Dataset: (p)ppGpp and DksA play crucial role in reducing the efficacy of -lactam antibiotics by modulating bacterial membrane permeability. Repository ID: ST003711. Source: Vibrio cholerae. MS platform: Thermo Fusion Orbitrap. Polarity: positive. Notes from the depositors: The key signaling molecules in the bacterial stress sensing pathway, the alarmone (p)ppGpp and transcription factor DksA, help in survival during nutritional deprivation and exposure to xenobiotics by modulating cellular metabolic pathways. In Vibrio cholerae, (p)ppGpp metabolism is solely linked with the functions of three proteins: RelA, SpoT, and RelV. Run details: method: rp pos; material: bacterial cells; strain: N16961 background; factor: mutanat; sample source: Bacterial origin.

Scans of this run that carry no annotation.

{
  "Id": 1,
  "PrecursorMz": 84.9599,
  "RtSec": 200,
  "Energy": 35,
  "ms2": [[52.2212,0.765],[60.9743,0.838],[63.0369,1.000],[66.5023,0.855],[67.0544,0.876]]
}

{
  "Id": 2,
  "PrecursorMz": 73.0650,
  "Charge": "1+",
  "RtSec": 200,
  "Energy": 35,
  "ms2": [[55.0546,1.000],[73.0651,0.591]]
}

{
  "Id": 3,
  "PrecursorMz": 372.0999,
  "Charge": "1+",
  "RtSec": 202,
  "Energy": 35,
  "ms2": [[61.0107,0.030],[62.9899,0.028],[73.0472,1.000],[74.0468,0.164],[74.0505,0.107],[75.0263,0.027],[91.0578,0.874],[92.0572,0.129],[92.0610,0.088],[167.0562,0.029],[267.0002,0.032],[267.9994,0.035],[268.9794,0.157],[269.9794,0.219],[282.0532,0.021],[284.0323,0.031],[285.0107,0.386],[286.0106,0.634],[299.0626,0.027],[300.0637,0.051],[355.0712,0.065],[356.0717,0.546]]
}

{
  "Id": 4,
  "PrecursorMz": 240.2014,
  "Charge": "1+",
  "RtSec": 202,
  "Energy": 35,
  "ms2": [[55.0289,0.679],[57.0421,0.695],[61.0440,0.696],[61.0605,0.697],[65.0076,0.769],[68.0903,0.646],[143.1833,0.728],[154.1347,0.761],[186.0680,0.702],[240.2034,1.000]]
}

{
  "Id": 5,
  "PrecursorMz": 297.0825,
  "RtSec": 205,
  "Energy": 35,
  "ms2": [[66.9327,0.101],[73.0472,0.720],[91.0578,0.455],[115.9871,0.096],[119.0780,0.081],[176.8172,0.103],[206.7792,0.090],[206.8189,0.086],[225.0434,0.254],[265.0211,0.144],[267.0000,1.000],[281.0363,0.108],[281.0517,0.561],[283.0311,0.947]]
}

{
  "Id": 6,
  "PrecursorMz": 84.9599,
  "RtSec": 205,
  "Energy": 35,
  "ms2": [[51.8283,1.000],[55.5273,0.830]]
}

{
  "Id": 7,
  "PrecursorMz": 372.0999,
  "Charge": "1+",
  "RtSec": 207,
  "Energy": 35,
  "ms2": [[61.0107,0.053],[73.0472,1.000],[74.0468,0.156],[74.0504,0.096],[75.0264,0.042],[91.0578,0.855],[92.0572,0.156],[92.0609,0.090],[147.0653,0.022],[149.0453,0.038],[266.0216,0.022],[267.0001,0.031],[267.9988,0.035],[268.9795,0.183],[269.9791,0.245],[282.0527,0.021],[285.0108,0.398],[286.0106,0.622],[300.0636,0.076],[304.0222,0.024],[355.0715,0.070],[356.0718,0.561]]
}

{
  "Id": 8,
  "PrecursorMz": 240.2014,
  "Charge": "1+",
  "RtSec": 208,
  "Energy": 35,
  "ms2": [[54.6038,0.307],[55.5856,0.328],[55.8663,0.298],[68.2115,0.395],[82.8064,0.371],[83.0497,0.382],[86.3078,0.310],[94.1129,0.340],[94.5339,0.336],[97.2014,0.321],[172.5105,0.339],[173.5345,1.000],[199.4413,0.421]]
}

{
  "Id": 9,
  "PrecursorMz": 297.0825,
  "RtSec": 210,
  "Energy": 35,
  "ms2": [[73.0473,0.725],[75.8787,0.090],[75.9536,0.090],[91.0576,0.355],[141.0035,0.101],[225.0432,0.279],[265.0207,0.120],[266.9995,0.763],[281.0520,0.852],[283.0314,1.000]]
}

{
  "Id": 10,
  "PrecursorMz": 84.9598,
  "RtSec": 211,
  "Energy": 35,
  "ms2": [[53.1182,0.793],[58.3885,0.763],[62.4480,0.967],[63.7374,1.000],[67.0145,0.800],[67.4478,0.826],[67.4948,0.750],[68.8855,0.752],[73.3831,0.843],[76.9696,0.894]]
}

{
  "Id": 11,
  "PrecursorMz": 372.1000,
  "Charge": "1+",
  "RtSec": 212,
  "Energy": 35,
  "ms2": [[61.0106,0.030],[62.9898,0.026],[73.0468,1.000],[74.0464,0.155],[74.0505,0.103],[75.0261,0.045],[91.0579,0.881],[92.0570,0.117],[92.0607,0.091],[111.0443,0.032],[151.0246,0.026],[167.0558,0.027],[267.0004,0.048],[268.9792,0.133],[269.9794,0.271],[283.0311,0.031],[285.0107,0.457],[286.0107,0.633],[299.0631,0.027],[300.0638,0.052],[355.0714,0.095],[356.0719,0.729]]
}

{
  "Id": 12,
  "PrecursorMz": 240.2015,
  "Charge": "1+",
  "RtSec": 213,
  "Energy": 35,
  "ms2": [[57.0722,0.887],[66.9808,0.988],[99.9965,1.000],[116.1176,0.927],[129.0643,0.814]]
}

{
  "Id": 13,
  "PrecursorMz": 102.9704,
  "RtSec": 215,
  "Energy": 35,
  "ms2": [[53.9026,0.387],[56.1717,0.338],[56.4311,0.294],[56.9651,0.892],[58.6691,0.369],[64.6279,0.337],[64.7451,0.360],[66.6309,0.383],[72.5449,0.368],[73.2303,0.344],[82.4367,0.366],[82.5017,0.344],[84.9600,1.000]]
}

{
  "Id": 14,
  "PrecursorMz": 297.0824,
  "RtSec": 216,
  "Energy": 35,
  "ms2": [[73.0471,0.592],[80.0139,0.090],[91.0579,0.430],[91.0605,0.088],[98.1288,0.085],[113.1405,0.091],[120.8901,0.095],[225.0439,0.195],[246.1956,0.090],[265.0210,0.121],[267.0002,0.696],[281.0522,0.718],[283.0315,1.000]]
}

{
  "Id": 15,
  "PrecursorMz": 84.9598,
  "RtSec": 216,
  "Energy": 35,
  "ms2": [[54.0451,1.000],[57.0354,0.985],[63.2117,0.951],[73.5443,0.918],[76.3710,0.846],[79.6816,0.938]]
}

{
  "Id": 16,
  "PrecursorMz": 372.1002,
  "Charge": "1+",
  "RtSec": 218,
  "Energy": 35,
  "ms2": [[61.0105,0.031],[73.0472,1.000],[74.0468,0.135],[74.0502,0.074],[91.0578,0.873],[92.0570,0.140],[92.0608,0.088],[129.0551,0.028],[149.0452,0.033],[167.0558,0.026],[267.0007,0.029],[268.0003,0.039],[268.9793,0.146],[269.9795,0.191],[282.0516,0.033],[284.0302,0.030],[285.0108,0.410],[286.0107,0.689],[299.0624,0.038],[300.0631,0.054],[355.0712,0.106],[356.0719,0.651]]
}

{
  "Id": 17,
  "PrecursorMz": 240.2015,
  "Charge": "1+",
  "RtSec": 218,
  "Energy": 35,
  "ms2": [[51.3651,0.447],[54.8776,0.472],[59.3394,0.451],[68.2891,0.405],[70.7919,0.465],[70.8265,0.436],[77.4193,0.471],[82.9223,0.449],[84.2673,0.469],[115.0555,0.478],[138.0051,0.489],[173.5469,1.000],[212.7476,0.431]]
}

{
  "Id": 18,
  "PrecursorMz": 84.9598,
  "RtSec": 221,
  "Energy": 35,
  "ms2": [[81.8058,1.000]]
}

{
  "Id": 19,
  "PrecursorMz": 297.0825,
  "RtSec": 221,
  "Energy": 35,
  "ms2": [[73.0472,0.864],[91.0577,0.285],[149.0011,0.115],[200.0373,0.129],[201.0979,0.136],[201.9148,0.131],[225.0434,0.287],[267.0003,1.000],[281.0526,0.850],[283.0313,0.846]]
}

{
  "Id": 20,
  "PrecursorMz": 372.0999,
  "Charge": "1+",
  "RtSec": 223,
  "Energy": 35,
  "ms2": [[61.0107,0.055],[73.0472,1.000],[74.0468,0.166],[74.0505,0.104],[91.0578,0.910],[92.0573,0.163],[92.0610,0.105],[129.0551,0.030],[149.0454,0.035],[169.0356,0.026],[267.0006,0.025],[267.9998,0.040],[268.9795,0.145],[269.9794,0.238],[285.0106,0.434],[286.0107,0.683],[299.0622,0.038],[300.0631,0.057],[304.0223,0.030],[340.0384,0.027],[355.0710,0.115],[356.0717,0.886]]
}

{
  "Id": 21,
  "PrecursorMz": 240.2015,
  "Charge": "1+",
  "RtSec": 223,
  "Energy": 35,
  "ms2": [[59.6379,0.904],[66.6194,0.782],[81.5073,0.820],[82.8327,0.874],[87.3419,0.817],[88.7264,0.879],[92.5552,0.747],[102.2300,0.797],[103.8107,0.853],[111.4986,0.851],[136.0680,0.867],[161.3546,0.866],[167.9732,0.802],[212.6607,1.000]]
}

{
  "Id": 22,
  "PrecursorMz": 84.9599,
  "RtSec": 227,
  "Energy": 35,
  "ms2": [[51.2072,0.774],[54.9275,0.809],[56.4006,0.840],[56.9650,0.757],[58.0982,0.757],[64.3012,0.840],[70.2450,0.885],[77.8641,1.000],[80.4657,0.791]]
}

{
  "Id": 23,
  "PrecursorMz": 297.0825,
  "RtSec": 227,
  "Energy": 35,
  "ms2": [[73.0472,0.698],[91.0576,0.463],[225.0437,0.259],[265.0204,0.179],[267.0002,1.000],[281.0525,0.701],[283.0312,0.821]]
}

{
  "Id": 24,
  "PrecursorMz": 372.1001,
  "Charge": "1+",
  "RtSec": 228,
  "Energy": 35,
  "ms2": [[61.0106,0.045],[73.0472,1.000],[74.0468,0.134],[74.0504,0.081],[75.0263,0.028],[91.0578,0.924],[92.0571,0.156],[92.0609,0.082],[129.0551,0.034],[149.0453,0.044],[167.0559,0.043],[268.0005,0.044],[268.9792,0.130],[269.9793,0.206],[282.0522,0.025],[285.0107,0.473],[286.0108,0.702],[287.0068,0.038],[300.0628,0.053],[340.0418,0.026],[355.0713,0.120],[356.0719,0.761]]
}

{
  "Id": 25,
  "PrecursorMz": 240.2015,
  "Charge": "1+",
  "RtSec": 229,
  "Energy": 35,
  "ms2": [[56.0637,1.000],[124.9811,0.888],[147.0168,0.891],[178.8220,0.936],[200.8673,0.925]]
}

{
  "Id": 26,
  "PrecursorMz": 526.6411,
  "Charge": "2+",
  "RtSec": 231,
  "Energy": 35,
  "ms2": [[77.7346,0.052],[97.0289,1.000],[121.7276,0.052],[128.0712,0.218],[138.0553,0.126],[149.1194,0.054],[149.9412,0.049],[149.9738,0.051],[149.9816,0.055],[149.9985,0.063],[155.4645,0.057],[159.9580,0.052],[173.0926,0.090],[173.5462,0.096],[191.1035,0.231],[274.9720,0.080],[320.1469,0.170],[368.4009,0.052],[405.0115,0.172],[463.2051,0.312],[648.2745,0.167],[923.6183,0.049]]
}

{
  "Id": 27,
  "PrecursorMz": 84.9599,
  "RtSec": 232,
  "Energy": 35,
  "ms2": [[59.4143,0.869],[64.7617,1.000],[67.2057,0.893],[69.7193,0.886],[79.5422,0.959]]
}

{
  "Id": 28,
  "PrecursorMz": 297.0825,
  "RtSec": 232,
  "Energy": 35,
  "ms2": [[58.9899,0.114],[61.0108,0.111],[73.0472,0.601],[91.0576,0.329],[97.9625,0.110],[99.0919,0.141],[140.1278,0.133],[164.9790,0.125],[179.1024,0.121],[225.0441,0.367],[225.1345,0.120],[227.0233,0.113],[265.0214,0.165],[267.0000,0.838],[281.0523,0.757],[283.0311,1.000]]
}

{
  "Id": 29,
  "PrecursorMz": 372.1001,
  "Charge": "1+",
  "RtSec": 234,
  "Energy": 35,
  "ms2": [[61.0107,0.055],[73.0472,1.000],[74.0468,0.150],[74.0504,0.121],[75.0264,0.029],[91.0578,0.907],[92.0572,0.115],[92.0611,0.090],[149.0451,0.043],[152.0570,0.031],[167.0558,0.039],[188.8067,0.028],[267.9997,0.030],[268.9788,0.130],[269.9797,0.198],[284.0308,0.033],[285.0107,0.389],[286.0108,0.629],[299.0630,0.048],[300.0630,0.058],[355.0710,0.093],[356.0716,0.620]]
}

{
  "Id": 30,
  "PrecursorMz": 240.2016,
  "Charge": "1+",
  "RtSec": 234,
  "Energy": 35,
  "ms2": [[55.7603,0.586],[64.3265,0.644],[144.4781,0.689],[160.6614,0.631],[173.5484,1.000],[235.6150,0.590]]
}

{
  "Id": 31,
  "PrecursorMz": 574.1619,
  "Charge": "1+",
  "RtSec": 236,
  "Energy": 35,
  "ms2": [[159.0282,0.135],[174.0392,0.837],[193.9769,0.069],[219.2083,0.062],[246.0963,0.059],[291.0714,0.145],[306.0819,1.000],[417.0790,0.065],[447.3366,0.069],[547.8652,0.072]]
}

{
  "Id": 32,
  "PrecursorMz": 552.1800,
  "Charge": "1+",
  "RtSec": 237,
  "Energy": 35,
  "ms2": [[52.9148,0.184],[53.9311,0.170],[61.0292,0.156],[64.8847,0.188],[76.0533,0.180],[78.8917,0.220],[140.9899,0.173],[152.0573,1.000],[159.0484,0.167],[327.6613,0.196]]
}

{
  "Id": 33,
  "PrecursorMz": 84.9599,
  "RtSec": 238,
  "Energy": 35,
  "ms2": [[53.0643,1.000],[56.5375,0.886],[59.8439,0.895]]
}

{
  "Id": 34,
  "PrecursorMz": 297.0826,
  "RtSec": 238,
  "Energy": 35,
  "ms2": [[57.0542,0.096],[63.0768,0.122],[73.0470,0.429],[88.1036,0.103],[91.0576,0.326],[176.2034,0.102],[215.0747,0.109],[229.0018,0.136],[237.8968,0.110],[254.9145,0.112],[266.9998,0.725],[281.0519,0.673],[283.0312,1.000]]
}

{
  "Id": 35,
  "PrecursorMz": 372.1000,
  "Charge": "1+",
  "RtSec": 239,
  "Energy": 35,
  "ms2": [[61.0107,0.039],[73.0472,1.000],[74.0468,0.138],[74.0505,0.100],[75.0264,0.037],[91.0578,0.907],[92.0571,0.113],[92.0609,0.068],[101.0601,0.034],[129.0551,0.030],[149.0449,0.033],[167.0559,0.039],[267.0004,0.038],[268.0005,0.034],[268.9793,0.164],[269.9789,0.154],[285.0106,0.383],[286.0106,0.627],[299.0633,0.050],[300.0630,0.064],[355.0711,0.105],[356.0715,0.646]]
}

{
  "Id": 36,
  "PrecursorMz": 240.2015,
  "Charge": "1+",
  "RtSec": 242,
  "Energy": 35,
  "ms2": [[53.9495,0.791],[98.9140,0.863],[101.1360,0.719],[129.0340,0.785],[192.0313,0.745],[201.9781,0.797],[209.1169,1.000]]
}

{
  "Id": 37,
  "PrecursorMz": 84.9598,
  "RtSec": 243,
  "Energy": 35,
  "ms2": [[50.2741,0.935],[50.5377,0.956],[53.1790,0.947],[55.7350,0.823],[55.7816,0.952],[56.1729,0.922],[56.9650,0.981],[70.2899,0.891],[80.0117,1.000]]
}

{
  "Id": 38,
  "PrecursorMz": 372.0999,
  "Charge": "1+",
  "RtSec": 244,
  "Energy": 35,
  "ms2": [[61.0104,0.061],[61.0122,0.023],[73.0472,1.000],[74.0464,0.137],[74.0506,0.102],[75.0262,0.038],[91.0578,0.941],[92.0571,0.148],[92.0608,0.119],[129.0547,0.024],[149.0452,0.029],[167.0557,0.028],[268.0007,0.041],[268.9796,0.151],[269.9788,0.231],[284.0320,0.036],[285.0107,0.480],[286.0107,0.736],[299.0622,0.041],[300.0621,0.069],[355.0717,0.102],[356.0720,0.778]]
}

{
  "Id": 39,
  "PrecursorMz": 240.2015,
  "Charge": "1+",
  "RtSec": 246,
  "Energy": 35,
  "ms2": [[53.9794,0.733],[61.0806,0.936],[65.8827,0.832],[66.0389,0.862],[157.8147,0.939],[186.7790,1.000],[238.0558,0.943]]
}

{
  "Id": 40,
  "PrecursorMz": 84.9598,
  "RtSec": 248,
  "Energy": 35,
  "ms2": [[51.6266,0.981],[58.7925,0.969],[73.8721,1.000]]
}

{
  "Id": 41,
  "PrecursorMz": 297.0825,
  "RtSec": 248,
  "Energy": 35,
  "ms2": [[73.0470,0.634],[79.9168,0.141],[86.1212,0.169],[91.0577,0.379],[98.9815,0.159],[114.1059,0.160],[206.8510,0.164],[265.0209,0.172],[267.0000,0.797],[281.0522,0.424],[283.0316,1.000]]
}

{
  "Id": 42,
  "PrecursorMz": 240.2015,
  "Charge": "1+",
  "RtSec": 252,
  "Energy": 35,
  "ms2": [[54.6530,1.000],[67.4867,0.712],[80.5711,0.772],[84.6456,0.704],[89.5453,0.787],[95.7033,0.721],[99.1387,0.716],[100.8021,0.740],[126.7714,0.689],[134.4879,0.729],[166.3864,0.818],[168.9626,0.867],[224.4643,0.823]]
}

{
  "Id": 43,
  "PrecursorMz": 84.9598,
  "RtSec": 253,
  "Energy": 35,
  "ms2": [[51.4927,0.872],[53.9139,0.899],[54.2471,0.946],[60.8387,1.000]]
}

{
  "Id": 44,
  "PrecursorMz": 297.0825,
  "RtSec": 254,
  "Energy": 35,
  "ms2": [[73.0470,0.639],[91.0575,0.257],[130.1140,0.172],[173.1054,0.181],[193.1267,0.172],[225.0438,0.274],[266.9998,1.000],[272.0889,0.163],[281.0526,0.639],[283.0313,0.851]]
}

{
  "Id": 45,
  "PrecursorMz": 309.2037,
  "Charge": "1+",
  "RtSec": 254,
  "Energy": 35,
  "ms2": [[63.0324,0.156],[63.9296,0.167],[78.8784,0.149],[92.9269,0.166],[210.9016,0.168],[269.8462,0.164],[309.2050,1.000]]
}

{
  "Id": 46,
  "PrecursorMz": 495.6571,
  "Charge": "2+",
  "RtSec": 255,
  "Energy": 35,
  "ms2": [[72.0812,0.189],[115.0327,0.078],[136.0624,1.000],[173.5309,0.051],[184.0907,0.067],[186.1065,0.072],[212.0861,0.093],[257.1804,0.102],[283.1596,0.089],[381.2450,0.064],[410.0277,0.066],[412.2399,0.105],[428.0382,0.393],[452.1377,0.043],[483.3130,0.269],[492.2078,0.067],[495.6590,0.219],[508.0059,0.228],[509.0085,0.051],[563.2797,0.285],[564.2824,0.058],[617.1962,0.044]]
}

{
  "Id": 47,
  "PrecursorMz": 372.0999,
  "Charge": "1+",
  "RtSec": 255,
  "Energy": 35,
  "ms2": [[73.0472,0.982],[74.0468,0.157],[74.0505,0.081],[91.0579,1.000],[92.0572,0.134],[92.0610,0.110],[92.0639,0.026],[101.0600,0.027],[126.8656,0.022],[129.0550,0.033],[149.0456,0.039],[182.1059,0.029],[267.0003,0.034],[268.0000,0.042],[268.9793,0.134],[269.9797,0.207],[285.0109,0.376],[286.0107,0.622],[300.0641,0.063],[323.8046,0.031],[355.0713,0.111],[356.0718,0.605]]
}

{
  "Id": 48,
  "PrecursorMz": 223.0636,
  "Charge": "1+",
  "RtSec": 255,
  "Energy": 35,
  "ms2": [[57.0702,0.097],[59.9876,0.094],[60.0162,0.095],[73.0470,0.269],[77.9551,0.091],[91.0578,0.168],[149.0237,0.265],[158.8495,0.085],[170.8404,0.102],[209.0123,1.000],[223.0648,0.290]]
}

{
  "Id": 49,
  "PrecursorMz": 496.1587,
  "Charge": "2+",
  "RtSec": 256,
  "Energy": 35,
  "ms2": [[72.0811,0.185],[108.2369,0.054],[115.0329,0.059],[136.0623,1.000],[141.0481,0.074],[148.6640,0.051],[173.5463,0.103],[184.0906,0.054],[283.1587,0.069],[313.7819,0.054],[410.0305,0.070],[412.2403,0.132],[428.0386,0.272],[429.0407,0.063],[483.3134,0.214],[484.3162,0.085],[492.2014,0.052],[496.1603,0.113],[508.0052,0.130],[563.2801,0.136],[564.2822,0.064],[893.9369,0.049]]
}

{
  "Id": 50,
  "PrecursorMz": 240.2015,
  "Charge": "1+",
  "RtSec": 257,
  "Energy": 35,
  "ms2": [[60.9025,0.662],[62.0379,0.712],[106.1060,0.807],[111.1224,0.663],[215.0313,0.796],[240.2020,1.000]]
}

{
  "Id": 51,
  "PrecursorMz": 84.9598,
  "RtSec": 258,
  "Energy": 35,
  "ms2": [[53.8110,0.860],[64.0264,0.851],[66.6246,0.899],[70.2968,0.916],[73.4441,1.000],[77.9906,0.832]]
}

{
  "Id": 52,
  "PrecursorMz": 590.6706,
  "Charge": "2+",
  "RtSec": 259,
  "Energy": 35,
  "ms2": [[84.1593,0.137],[97.0287,0.378],[126.0550,0.138],[138.0555,1.000],[168.0659,0.241],[173.0924,0.640],[173.5336,0.151],[186.0768,0.234],[188.4720,0.157],[239.1034,0.163],[302.1349,0.332],[324.9317,0.147],[388.6702,0.435],[389.1723,0.232],[530.2430,0.158],[602.3082,0.140],[636.9513,0.154],[646.4808,0.139],[777.5035,0.149],[797.7787,0.171],[949.6141,0.165],[976.3361,0.156]]
}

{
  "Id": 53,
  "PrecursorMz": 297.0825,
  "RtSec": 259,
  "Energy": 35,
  "ms2": [[73.0472,0.635],[74.0411,0.120],[81.0135,0.117],[91.0576,0.318],[160.8540,0.116],[225.0433,0.199],[236.9340,0.146],[267.0002,0.719],[281.0526,0.689],[283.0310,1.000]]
}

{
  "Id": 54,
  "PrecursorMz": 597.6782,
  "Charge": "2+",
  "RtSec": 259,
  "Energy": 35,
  "ms2": [[97.0289,0.479],[126.0555,0.124],[128.0711,0.171],[138.0556,1.000],[144.0661,0.196],[168.0661,0.221],[173.0927,0.561],[186.0768,0.212],[239.1035,0.165],[284.1251,0.061],[302.1357,0.259],[329.1356,0.060],[333.1781,0.087],[373.1732,0.089],[395.6784,0.520],[396.1799,0.174],[405.0112,0.081],[445.1945,0.108],[462.2213,0.120],[516.2321,0.238],[605.2801,0.344],[606.2834,0.078]]
}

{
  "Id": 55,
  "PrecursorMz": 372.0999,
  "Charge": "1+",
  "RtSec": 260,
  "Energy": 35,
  "ms2": [[61.0107,0.028],[73.0472,1.000],[74.0467,0.140],[74.0504,0.102],[75.0264,0.031],[75.9913,0.025],[91.0578,0.933],[92.0572,0.144],[92.0609,0.056],[101.0601,0.038],[111.0441,0.033],[262.2105,0.024],[268.0013,0.031],[268.9789,0.119],[269.9790,0.186],[285.0108,0.414],[286.0108,0.584],[299.0624,0.038],[300.0622,0.028],[355.0714,0.099],[356.0718,0.584]]
}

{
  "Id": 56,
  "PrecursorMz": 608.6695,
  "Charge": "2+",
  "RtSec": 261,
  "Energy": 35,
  "ms2": [[97.0289,0.059],[128.0711,0.111],[138.0555,0.098],[173.0927,0.346],[200.9332,0.248],[216.9881,0.056],[239.1033,0.079],[249.0490,0.127],[296.9547,0.093],[302.1358,0.179],[329.0159,0.124],[333.1779,0.049],[347.0264,0.163],[373.1726,0.065],[426.9930,1.000],[427.9965,0.068],[445.1940,0.050],[462.2215,0.052],[516.2316,0.105],[605.2804,0.140],[701.3024,0.052],[790.3490,0.075]]
}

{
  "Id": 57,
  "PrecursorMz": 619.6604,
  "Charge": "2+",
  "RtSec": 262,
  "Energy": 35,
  "ms2": [[97.0286,0.059],[120.9667,0.029],[128.0708,0.032],[138.0553,0.061],[173.0927,0.059],[200.9330,0.247],[216.9876,0.047],[222.9150,0.046],[249.0488,0.101],[296.9547,0.080],[314.9649,0.047],[329.0163,0.154],[347.0258,0.159],[350.9975,0.037],[355.1599,0.028],[426.9930,1.000],[427.9965,0.062],[448.9744,0.213],[452.1660,0.050],[627.2597,0.090],[812.3312,0.194],[813.3313,0.060]]
}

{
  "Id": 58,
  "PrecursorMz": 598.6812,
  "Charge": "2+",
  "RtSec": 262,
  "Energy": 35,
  "ms2": [[97.0289,0.521],[126.0554,0.146],[128.0711,0.224],[138.0555,1.000],[139.0588,0.162],[144.0661,0.206],[168.0663,0.204],[173.0927,0.606],[174.0959,0.118],[186.0768,0.192],[239.1035,0.169],[302.1354,0.215],[303.1392,0.090],[395.6781,0.194],[396.1801,0.305],[396.6812,0.188],[405.0118,0.075],[462.2215,0.081],[516.2324,0.150],[517.2358,0.124],[605.2811,0.205],[606.2827,0.167]]
}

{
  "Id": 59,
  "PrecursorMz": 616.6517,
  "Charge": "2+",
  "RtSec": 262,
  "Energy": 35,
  "ms2": [[55.8478,0.039],[97.0287,0.059],[126.0555,0.073],[128.0710,0.073],[138.0555,0.494],[144.0659,0.078],[168.0662,0.050],[173.5471,0.078],[186.0767,0.073],[302.1355,0.046],[322.1170,0.139],[322.6197,0.045],[379.1329,0.123],[379.6356,0.051],[405.6456,0.061],[414.6520,1.000],[415.1542,0.319],[437.1360,0.081],[442.9669,0.167],[524.1198,0.063],[616.6548,0.055],[643.2271,0.097]]
}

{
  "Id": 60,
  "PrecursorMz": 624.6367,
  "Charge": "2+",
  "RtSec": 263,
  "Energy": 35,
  "ms2": [[55.2826,0.090],[61.0726,0.099],[97.0289,0.623],[128.0714,0.099],[138.0554,1.000],[144.0658,0.162],[159.7710,0.090],[168.0662,0.178],[173.0923,0.179],[186.0762,0.195],[250.8816,0.169],[292.4199,0.094],[301.1406,0.159],[302.1358,0.153],[328.8922,0.364],[344.8976,0.112],[346.9028,0.201],[422.6390,0.160],[458.9310,0.253],[830.6575,0.106],[897.7733,0.112],[1094.7800,0.092]]
}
